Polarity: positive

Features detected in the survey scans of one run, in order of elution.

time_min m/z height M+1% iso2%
9.07 489.094 8.1e0 - -
9.07 112.519 1.5e1 - -
9.07 405.205 1.1e1 - -
9.08 182.982 3.2e1 - -
9.08 184.990 1.8e1 - -
9.09 486.097 2.7e1 - -
9.09 488.265 2.2e1 - -
9.10 201.001 1.5e1 - -
9.12 241.888 2.2e1 - -
9.12 156.965 1.4e1 - -
9.12 113.014 1.2e1 - -
9.12 425.130 1.6e1 - -
9.12 366.050 1.1e1 - -
9.13 260.899 8.1e0 - -
9.14 110.018 3.7e1 - -
9.15 404.205 3.5e1 - -
9.17 165.979 9.1e0 - -
9.18 186.960 4.7e1 - -
9.18 369.180 1.1e1 - -
9.18 281.108 1.7e1 - -
9.19 433.244 3.7e1 - -
9.19 267.122 2.8e1 - -
9.19 419.225 2.5e1 - -
9.19 489.104 1.8e1 - -
9.19 171.989 1.5e1 - -
9.20 154.997 3.1e1 - -
9.20 241.883 2.2e1 - -
9.20 488.265 1.4e1 - -
9.21 115.968 2.9e1 - -
9.21 111.985 2.7e1 - -
9.21 100.508 2.4e1 - -
9.21 113.017 1.2e1 - -
9.24 154.992 3.7e1 - -
9.24 139.989 2.9e1 - -
9.27 158.005 1.5e1 - -
9.30 102.088 1.7e1 - -
9.30 100.013 9.1e0 - -
9.31 182.982 3.0e1 - -
9.31 115.964 2.6e1 - -
9.31 145.931 1.7e1 - -
9.31 169.979 1.7e1 - -
9.34 201.010 2.4e1 - -
9.34 176.974 1.0e1 - -
9.34 186.957 5.2e1 - -
9.34 143.961 2.8e1 - -
9.34 184.983 2.3e1 - -
9.35 145.955 1.1e1 - -
9.36 111.517 2.4e1 - -
9.37 185.985 1.4e1 - -
9.37 140.994 1.2e1 - -
9.37 125.964 8.1e0 - -
9.38 126.956 9.1e0 - -
9.39 111.981 2.9e1 - -
9.39 112.520 1.0e1 - -
9.39 275.191 8.1e0 - -
9.39 145.934 1.4e1 - -
9.40 149.954 9.6e0 - -
9.41 100.009 1.1e1 - -
9.42 102.093 2.3e1 - -
9.45 186.959 5.5e1 - -
9.45 144.987 1.1e1 - -
9.45 154.995 3.3e1 - -
9.45 143.960 2.4e1 - -
9.47 182.987 3.0e1 - -
9.47 102.092 1.5e1 - -
9.48 117.940 8.3e0 - -
9.50 158.004 1.1e1 - -
9.50 156.963 8.1e0 - -
9.51 114.969 8.4e0 - -
9.52 113.014 1.6e1 - -
9.52 140.994 1.6e1 - -
9.54 144.990 9.5e0 - -
9.56 139.986 3.4e1 - -
9.57 111.520 2.5e1 - -
9.58 201.005 2.2e1 - -
9.58 184.980 1.7e1 - -
9.58 185.984 1.6e1 - -
9.59 143.964 2.3e1 - -
9.60 154.994 3.3e1 - -
9.60 102.093 1.8e1 - -
9.61 117.955 1.7e1 - -
9.61 157.997 1.3e1 - -
9.62 113.016 1.6e1 - -
9.62 114.973 9.5e0 - -
9.63 184.988 2.2e1 - -
9.65 241.886 2.6e1 - -
9.65 169.976 1.7e1 - -
9.67 112.961 1.5e1 - -
9.67 153.980 1.2e1 - -
9.67 185.989 9.1e0 - -
9.67 169.980 1.8e1 - -
9.68 258.888 1.5e1 - -
9.70 182.980 2.9e1 - -
9.72 112.515 1.4e1 - -
9.74 201.005 1.6e1 - -
9.74 158.004 1.4e1 - -
9.75 185.982 1.4e1 - -
9.76 303.883 1.5e1 - -
9.76 140.998 1.4e1 - -
9.77 169.981 1.3e1 - -
